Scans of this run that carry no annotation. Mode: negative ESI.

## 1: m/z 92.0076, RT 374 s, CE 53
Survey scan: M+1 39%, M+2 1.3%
52.6733 87
59.6597 89
76.4397 82
82.1085 82
87.0037 100

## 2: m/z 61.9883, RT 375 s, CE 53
61.9884 100

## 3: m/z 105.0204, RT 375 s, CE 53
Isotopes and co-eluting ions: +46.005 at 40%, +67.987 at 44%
72.9936 28
74.9817 17
75.0089 21
91.9918 29
105.0206 100

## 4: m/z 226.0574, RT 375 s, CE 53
53.0786 8
61.9883 100
86.4367 9
217.9151 9

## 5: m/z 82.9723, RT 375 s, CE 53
52.9735 81
63.7206 91
80.1707 100

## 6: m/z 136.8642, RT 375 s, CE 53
70.6592 17
79.7400 18
83.6555 17
86.6913 16
91.9926 100
97.0964 17
111.6103 15
130.5227 15
136.8642 40

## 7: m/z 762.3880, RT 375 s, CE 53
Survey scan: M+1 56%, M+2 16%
79.9578 100
80.9659 13
91.9900 39
106.9821 9
161.8845 6
162.8951 5
514.2845 56
523.2188 7
561.6797 7

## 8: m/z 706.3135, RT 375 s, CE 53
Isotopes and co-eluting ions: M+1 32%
64.8848 7
79.9578 100
80.9656 18
91.9875 24
91.9941 34
97.1232 7
106.9821 13
224.9633 10
278.0632 10
304.0111 10
421.4657 10
432.8233 12
514.2852 72

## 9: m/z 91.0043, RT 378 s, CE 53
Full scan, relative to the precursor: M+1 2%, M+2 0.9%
54.2432 75
69.5824 81
75.4937 83
85.3147 100

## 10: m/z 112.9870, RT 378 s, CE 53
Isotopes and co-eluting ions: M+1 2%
68.9958 100
112.9867 4

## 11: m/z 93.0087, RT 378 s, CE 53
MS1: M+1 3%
65.0146 100
65.9985 46
93.0103 99

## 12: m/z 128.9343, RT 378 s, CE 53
84.9439 100
91.9927 45
104.0688 33
114.9865 36

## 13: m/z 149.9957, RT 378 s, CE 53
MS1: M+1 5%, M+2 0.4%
54.2718 71
69.4707 76
86.7761 79
101.1527 100

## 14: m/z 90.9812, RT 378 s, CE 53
57.1350 100
58.2096 89
65.8693 98
66.7207 82

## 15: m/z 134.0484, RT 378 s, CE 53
91.9887 66
112.8497 48
117.0049 48
134.0486 100

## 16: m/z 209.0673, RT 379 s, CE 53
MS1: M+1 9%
73.9474 66
78.0072 65
91.9075 75
91.9884 100
91.9932 83
112.9543 78

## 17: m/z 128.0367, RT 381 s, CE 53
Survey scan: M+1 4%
74.9641 9
85.0760 11
91.9917 11
128.0368 100

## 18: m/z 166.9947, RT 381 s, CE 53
68.9962 100
86.0412 34
91.9911 49
140.9514 34
152.0885 31

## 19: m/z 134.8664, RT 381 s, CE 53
65.0145 14
89.0252 11
92.0264 44
107.8854 9
134.8670 100

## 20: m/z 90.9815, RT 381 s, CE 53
50.0916 76
54.0330 82
66.0613 91
73.9598 100

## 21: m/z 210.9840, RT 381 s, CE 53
57.1541 73
57.5314 71
85.2881 76
91.9881 100
119.7934 74
158.9668 99

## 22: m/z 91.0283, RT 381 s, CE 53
55.2588 98
59.3648 80
63.6156 100

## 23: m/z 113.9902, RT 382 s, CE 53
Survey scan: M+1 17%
55.9594 65
68.9964 86
69.9995 100
91.9921 78
103.0539 66

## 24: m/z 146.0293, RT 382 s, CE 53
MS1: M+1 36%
66.8900 82
116.0310 100
124.9649 84

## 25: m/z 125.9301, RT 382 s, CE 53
64.0793 90
81.0661 100
108.7769 98

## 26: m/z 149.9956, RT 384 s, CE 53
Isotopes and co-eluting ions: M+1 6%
81.7695 29
91.9918 71
106.0058 55
149.9961 100

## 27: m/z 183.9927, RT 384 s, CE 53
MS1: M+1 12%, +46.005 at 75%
68.9958 100
69.9992 37
91.9871 12
91.9933 39
112.9868 10
113.9903 21

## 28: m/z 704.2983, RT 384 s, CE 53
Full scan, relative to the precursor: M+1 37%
79.9577 100
80.9657 18
91.9923 4
106.9822 9
514.2845 70
531.2684 3
619.7232 3
649.3640 3

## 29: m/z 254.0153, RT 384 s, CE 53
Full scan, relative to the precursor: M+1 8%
51.8255 14
56.0768 14
61.9884 88
91.9920 100
104.3127 17
121.5807 15
123.4875 16
137.5716 17
155.7661 16

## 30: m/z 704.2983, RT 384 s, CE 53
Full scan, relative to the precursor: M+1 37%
66.9510 5
79.9578 100
80.9658 14
84.8802 6
91.9911 30
199.0096 6
221.8846 8
514.2801 10
515.2864 61
575.5983 7

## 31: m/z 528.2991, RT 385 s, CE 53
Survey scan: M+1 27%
79.9578 100
80.9657 12
91.9894 68
160.8172 14
284.0157 12
286.8611 12
345.8658 12
528.3042 68

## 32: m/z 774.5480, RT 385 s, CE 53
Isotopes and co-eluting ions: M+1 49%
78.9593 100
141.9855 15
158.1237 15
234.8654 16
548.7009 17
677.9148 19
774.5519 28

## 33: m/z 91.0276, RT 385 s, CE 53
66.2022 100
67.4824 98
69.0735 97

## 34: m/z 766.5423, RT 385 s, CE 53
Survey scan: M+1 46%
59.9632 31
78.9595 100
78.9640 31
91.9935 46
145.1071 35
212.7533 30
228.9552 32
322.0431 40
512.1404 40

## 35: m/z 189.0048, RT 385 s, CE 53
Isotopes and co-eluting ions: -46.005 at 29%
59.0138 100
91.9903 93
96.9591 53
97.9310 60

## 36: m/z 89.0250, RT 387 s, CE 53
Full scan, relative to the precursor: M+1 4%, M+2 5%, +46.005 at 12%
50.9099 3
64.0721 3
89.0251 100

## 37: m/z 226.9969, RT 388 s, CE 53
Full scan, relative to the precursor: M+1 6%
59.0137 56
71.0142 100
99.0102 70
99.0546 52
112.9897 87
159.8480 52

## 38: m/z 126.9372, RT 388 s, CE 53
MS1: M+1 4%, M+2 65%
66.9291 11
82.9465 100
85.9311 12
91.9874 37
91.9939 60

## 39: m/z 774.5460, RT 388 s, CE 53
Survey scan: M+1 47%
59.0084 6
59.0137 6
78.9595 100
91.9916 31
109.8810 7
120.0601 7
122.0179 7
140.8511 6
286.7885 7
349.2804 8
426.8821 8
500.1786 9
712.7756 9
774.5488 35

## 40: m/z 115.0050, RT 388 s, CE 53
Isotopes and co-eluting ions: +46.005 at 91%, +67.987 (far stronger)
54.4746 69
55.3830 64
77.2936 71
91.9904 100

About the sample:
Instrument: Thermo Q Exactive Orbitrap
Preparation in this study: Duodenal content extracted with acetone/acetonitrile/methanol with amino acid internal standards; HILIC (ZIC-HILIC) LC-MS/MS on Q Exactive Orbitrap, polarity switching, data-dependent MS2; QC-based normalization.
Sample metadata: run type: pooled QC; material: Duodenum; chromatography: HILIC; Merck SeQuant ZIC-HILIC (150 x 2.1 mm, 5 µm); treatment group: Quality Control; sample source: Quality Control
Dataset: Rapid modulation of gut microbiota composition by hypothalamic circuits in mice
